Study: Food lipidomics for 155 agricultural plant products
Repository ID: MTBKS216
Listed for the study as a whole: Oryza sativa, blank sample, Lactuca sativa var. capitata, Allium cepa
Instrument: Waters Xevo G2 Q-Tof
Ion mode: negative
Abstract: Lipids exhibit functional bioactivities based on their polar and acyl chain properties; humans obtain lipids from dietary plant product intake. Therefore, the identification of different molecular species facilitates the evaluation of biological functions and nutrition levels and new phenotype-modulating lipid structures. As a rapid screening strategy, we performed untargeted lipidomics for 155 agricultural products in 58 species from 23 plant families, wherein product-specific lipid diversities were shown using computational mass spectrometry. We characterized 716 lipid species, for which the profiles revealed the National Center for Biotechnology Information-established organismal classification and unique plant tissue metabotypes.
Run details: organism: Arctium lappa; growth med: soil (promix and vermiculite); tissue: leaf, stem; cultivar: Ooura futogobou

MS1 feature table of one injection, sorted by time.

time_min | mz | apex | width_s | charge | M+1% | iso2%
12.89 | 107.0278 | 1.8e2 | 4 | - | - | -
12.90 | 324.7176 | 2.4e2 | 2 | - | - | -
12.92 | 670.4595 | 1.8e2 | 2 | - | - | -
12.93 | 174.9601 | 4.6e2 | 2 | - | - | -
12.93 | 134.8677 | 2.1e2 | 4 | - | - | -
12.93 | 318.9263 | 1.8e2 | 4 | - | - | -
12.93 | 112.9994 | 4.6e2 | 3 | - | - | -
12.93 | 304.9155 | 3.9e2 | 2 | - | - | -
12.93 | 694.4562 | 2.3e2 | 2 | - | - | -
12.94 | 180.9199 | 1.9e2 | 3 | - | - | -
12.94 | 106.0408 | 2.2e2 | 4 | - | - | -
12.94 | 187.8621 | 1.7e2 | 2 | - | - | -
12.95 | 182.8382 | 2.7e2 | 2 | - | - | -
12.95 | 144.8831 | 2.2e2 | 4 | - | - | -
12.95 | 142.8846 | 1.8e2 | 4 | - | - | -
12.95 | 304.9211 | 2.1e2 | 2 | - | - | -
12.95 | 130.9674 | 2.4e2 | 6 | - | - | -
12.96 | 136.0518 | 1.5e2 | 3 | - | - | -
12.97 | 694.4444 | 2.5e2 | 6 | - | - | -
12.97 | 160.8433 | 3.4e2 | 3 | - | - | -
12.97 | 673.4751 | 1.9e2 | 2 | - | - | -
12.98 | 134.8640 | 2.0e2 | 3 | - | - | -
12.98 | 109.0345 | 2.0e2 | 2 | - | - | -
12.98 | 124.0527 | 1.7e2 | 2 | - | - | -
12.99 | 182.8437 | 1.5e2 | 3 | - | - | -
13.00 | 697.4745 | 4.7e2 | 3 | - | - | -
13.00 | 187.8632 | 3.4e2 | 2 | - | - | -
13.00 | 182.9238 | 3.2e2 | 2 | - | - | -
13.00 | 189.8581 | 2.3e2 | 3 | - | - | -
13.01 | 320.7158 | 3.4e2 | 5 | - | - | -
13.02 | 304.9118 | 4.0e2 | 9 | - | - | -
13.02 | 219.8419 | 3.4e2 | 2 | - | - | -
13.03 | 304.9185 | 3.8e2 | 3 | - | - | -
13.03 | 206.9714 | 1.6e2 | 4 | - | - | -
13.03 | 673.4811 | 2.9e2 | 1 | - | - | -
13.03 | 134.0358 | 3.2e2 | 2 | - | - | -
13.03 | 318.7166 | 1.6e2 | 7 | - | - | -
13.04 | 180.9210 | 3.1e2 | 2 | - | - | -
13.04 | 208.8928 | 1.5e2 | 3 | - | - | -
13.04 | 187.8605 | 2.3e2 | 4 | - | - | -
13.05 | 123.0547 | 1.5e2 | 4 | - | - | -
13.05 | 318.9301 | 2.2e2 | 2 | - | - | -
13.06 | 160.8397 | 3.6e2 | 3 | - | - | -
13.06 | 180.9237 | 3.7e2 | 2 | - | - | -
13.06 | 124.0531 | 1.5e2 | 3 | - | - | -
13.06 | 696.4760 | 2.2e2 | 4 | - | - | -
13.07 | 182.9214 | 4.0e2 | 1 | - | - | -
13.07 | 672.4676 | 3.2e2 | 2 | - | - | -
13.07 | 210.9488 | 2.4e2 | 5 | - | - | -
13.07 | 144.8808 | 2.2e2 | 1 | - | - | -
13.08 | 324.7157 | 2.7e2 | 1 | - | - | -
13.08 | 170.8732 | 2.0e2 | 3 | - | - | -
13.08 | 320.7153 | 4.2e2 | 2 | - | - | -
13.08 | 162.8379 | 3.9e2 | 3 | - | - | -
13.08 | 160.8419 | 3.4e2 | 2 | - | - | -
13.08 | 134.8657 | 2.4e2 | 3 | - | - | -
13.09 | 174.9595 | 5.6e2 | 3 | - | - | -
13.09 | 180.9262 | 4.1e2 | 2 | - | - | -
13.09 | 162.8431 | 3.5e2 | 3 | - | - | -
13.09 | 109.0371 | 3.2e2 | 2 | - | - | -
13.09 | 669.4374 | 2.6e2 | 2 | - | - | -
13.10 | 130.9695 | 2.0e2 | 2 | - | - | -
13.10 | 106.0381 | 1.7e2 | 3 | - | - | -
13.10 | 188.9693 | 1.5e2 | 4 | - | - | -
13.10 | 697.4834 | 2.2e2 | 4 | - | - | -
13.11 | 160.8463 | 2.6e2 | 1 | - | - | -
13.11 | 106.0408 | 2.4e2 | 4 | - | - | -
13.11 | 187.8594 | 2.4e2 | 3 | - | - | -
13.12 | 304.9157 | 2.5e2 | 5 | - | - | -
13.13 | 166.9081 | 1.6e2 | 4 | - | - | -
13.13 | 671.4683 | 5.0e2 | 4 | - | - | -
13.13 | 322.7115 | 2.1e2 | 2 | - | - | -
13.14 | 693.4495 | 3.6e2 | 6 | - | - | -
13.15 | 142.8830 | 1.9e2 | 1 | - | - | -
13.15 | 324.7113 | 1.6e2 | 1 | - | - | -
13.16 | 182.9211 | 5.2e2 | 4 | - | - | -
13.16 | 178.9695 | 2.0e2 | 3 | - | - | -
13.16 | 162.8429 | 3.2e2 | 2 | - | - | -
13.17 | 182.9238 | 4.5e2 | 2 | - | - | -
13.17 | 180.9263 | 4.3e2 | 2 | - | - | -
13.17 | 203.9395 | 2.5e2 | 1 | - | - | -
13.17 | 206.9735 | 1.5e2 | 2 | - | - | -
13.19 | 174.9568 | 5.6e2 | 6 | - | - | -
13.19 | 320.7171 | 5.8e2 | 2 | - | - | -
13.19 | 144.8818 | 2.9e2 | 2 | - | - | -
13.21 | 168.9065 | 1.5e2 | 4 | - | - | -
13.21 | 695.4642 | 3.5e2 | 4 | - | - | -
13.21 | 142.8803 | 1.6e2 | 2 | - | - | -
13.21 | 320.7222 | 3.1e2 | 2 | - | - | -
13.21 | 252.9989 | 2.3e2 | 2 | - | - | -
13.21 | 107.0257 | 1.6e2 | 3 | - | - | -
13.22 | 166.9076 | 2.1e2 | 2 | - | - | -
13.24 | 109.0395 | 5.0e2 | 2 | - | - | -
13.24 | 106.0457 | 3.0e2 | 1 | - | - | -
13.24 | 182.8357 | 1.6e2 | 2 | - | - | -
13.24 | 671.4665 | 3.0e2 | 4 | - | - | -
13.24 | 184.9146 | 1.7e2 | 2 | - | - | -
13.25 | 174.9575 | 4.0e2 | 3 | - | - | -
13.26 | 184.9226 | 1.9e2 | 1 | - | - | -
13.28 | 278.7377 | 2.2e2 | 5 | - | - | -
13.28 | 187.8607 | 3.3e2 | 3 | - | - | -
13.28 | 146.9650 | 1.9e2 | 3 | - | - | -
13.28 | 184.9499 | 1.7e2 | 3 | - | - | -
13.28 | 148.0544 | 1.5e2 | 4 | - | - | -
13.29 | 123.0562 | 3.3e2 | 2 | - | - | -
13.29 | 228.9773 | 2.1e2 | 5 | - | - | -
13.30 | 276.7420 | 3.8e2 | 2 | - | - | -
13.30 | 162.8361 | 2.7e2 | 2 | - | - | -
13.30 | 137.0087 | 1.9e2 | 4 | - | - | -
13.30 | 221.8392 | 1.6e2 | 1 | - | - | -
13.30 | 146.9627 | 2.6e2 | 2 | - | - | -
13.31 | 203.9403 | 2.8e2 | 3 | - | - | -
13.31 | 168.9081 | 2.0e2 | 3 | - | - | -
13.31 | 146.9678 | 2.0e2 | 3 | - | - | -
13.31 | 256.9554 | 2.0e2 | 4 | - | - | -
13.32 | 391.0335 | 1.5e2 | 2 | - | - | -
13.32 | 136.8642 | 3.0e2 | 2 | - | - | -
13.32 | 324.7149 | 1.7e2 | 2 | - | - | -
13.33 | 123.0576 | 1.7e2 | 2 | - | - | -
13.34 | 106.0429 | 2.3e2 | 3 | - | - | -
13.34 | 253.9989 | 2.5e2 | 2 | - | - | -
13.35 | 162.8406 | 2.6e2 | 3 | - | - | -
13.35 | 146.9685 | 1.5e2 | 3 | - | - | -
13.35 | 137.0112 | 2.0e2 | 2 | - | - | -
13.35 | 210.8958 | 2.0e2 | 2 | - | - | -
13.35 | 160.8417 | 1.9e2 | 4 | - | - | -
13.36 | 320.7238 | 1.8e2 | 2 | - | - | -
13.38 | 232.7653 | 3.5e2 | 4 | - | - | -
13.38 | 206.9756 | 4.2e2 | 2 | - | - | -
13.38 | 166.9100 | 3.1e2 | 2 | - | - | -
13.38 | 322.7123 | 2.4e2 | 2 | - | - | -
13.38 | 136.8616 | 3.8e2 | 2 | - | - | -
13.38 | 695.4837 | 2.8e2 | 2 | - | - | -
13.38 | 234.7622 | 2.8e2 | 5 | - | - | -
13.39 | 184.9167 | 5.9e2 | 1 | - | - | -
13.39 | 276.7380 | 3.7e2 | 3 | - | - | -
13.39 | 671.4709 | 2.2e2 | 2 | - | - | -
13.39 | 144.8819 | 1.6e2 | 2 | - | - | -
13.40 | 210.9001 | 3.6e2 | 2 | - | - | -
13.40 | 106.0408 | 2.0e2 | 3 | - | - | -
13.40 | 189.8570 | 1.8e2 | 2 | - | - | -
13.42 | 184.9196 | 1.8e2 | 2 | - | - | -
13.42 | 341.0486 | 1.8e2 | 2 | - | - | -
13.42 | 107.0271 | 1.6e2 | 1 | - | - | -
13.43 | 276.7413 | 3.4e2 | 4 | - | - | -
13.43 | 160.8447 | 1.9e2 | 3 | - | - | -
13.43 | 219.8454 | 2.3e2 | 2 | - | - | -
13.43 | 274.7453 | 2.5e2 | 1 | - | - | -
13.44 | 210.9485 | 4.4e2 | 4 | - | - | -
13.44 | 178.9775 | 2.8e2 | 5 | - | - | -
13.44 | 230.7650 | 2.6e2 | 3 | - | - | -
13.45 | 695.4696 | 2.7e2 | 4 | - | - | -
13.45 | 205.9404 | 1.9e2 | 1 | - | - | -
13.45 | 183.9228 | 2.5e2 | 2 | - | - | -
13.45 | 146.9639 | 1.6e2 | 3 | - | - | -
13.46 | 184.9212 | 1.9e2 | 1 | - | - | -
13.46 | 234.7637 | 4.0e2 | 2 | - | - | -
13.46 | 210.8975 | 3.2e2 | 2 | - | - | -
13.47 | 182.9246 | 6.4e2 | 2 | - | - | -
13.47 | 322.7196 | 1.9e2 | 2 | - | - | -
13.48 | 693.4542 | 2.8e2 | 2 | - | - | -
13.48 | 106.0419 | 2.7e2 | 2 | - | - | -
13.48 | 137.0126 | 1.6e2 | 1 | - | - | -
13.48 | 139.8971 | 2.1e2 | 3 | - | - | -
13.48 | 320.7119 | 2.6e2 | 1 | - | - | -
13.49 | 166.9098 | 3.8e2 | 3 | - | - | -
13.49 | 251.9983 | 1.8e2 | 1 | - | - | -
13.49 | 187.8638 | 1.7e2 | 1 | - | - | -
13.49 | 232.7627 | 4.9e2 | 12 | - | - | -
13.50 | 205.9328 | 2.3e2 | 1 | - | - | -
13.51 | 228.9781 | 3.3e2 | 2 | - | - | -
13.51 | 276.7407 | 4.2e2 | 3 | - | - | -
13.51 | 136.8640 | 3.4e2 | 4 | - | - | -
13.52 | 109.0410 | 6.1e2 | 5 | - | - | -
13.52 | 144.8813 | 3.9e2 | 2 | - | - | -
13.53 | 123.0557 | 1.7e2 | 2 | - | - | -
13.53 | 203.9416 | 2.6e2 | 4 | - | - | -
13.55 | 341.0536 | 2.4e2 | 3 | - | - | -
13.55 | 125.8989 | 2.1e2 | 1 | - | - | -
13.55 | 109.0438 | 3.7e2 | 4 | - | - | -
13.55 | 106.0415 | 1.9e2 | 3 | - | - | -
13.56 | 251.9969 | 3.5e2 | 1 | - | - | -
13.56 | 205.9361 | 1.6e2 | 4 | - | - | -
13.57 | 197.8085 | 2.8e2 | 2 | - | - | -
13.57 | 230.7680 | 2.8e2 | 1 | - | - | -
13.57 | 137.0083 | 2.1e2 | 2 | - | - | -
13.57 | 671.4622 | 2.1e2 | 1 | - | - | -
13.57 | 322.7119 | 2.1e2 | 3 | - | - | -
13.57 | 187.8690 | 1.9e2 | 2 | - | - | -
13.57 | 184.9171 | 2.4e2 | 5 | - | - | -
13.57 | 232.7673 | 3.9e2 | 3 | - | - | -
13.58 | 672.4776 | 2.5e2 | 2 | - | - | -
13.58 | 210.9540 | 2.6e2 | 2 | - | - | -
13.58 | 322.7171 | 2.3e2 | 4 | - | - | -
13.59 | 160.8405 | 2.3e2 | 3 | - | - | -
13.59 | 230.7660 | 2.0e2 | 2 | - | - | -
13.59 | 178.8463 | 5.7e2 | 2 | - | - | -
13.59 | 178.9818 | 1.6e2 | 1 | - | - | -
13.60 | 109.0405 | 5.2e2 | 7 | - | - | -
13.60 | 166.9099 | 3.0e2 | 4 | - | - | -
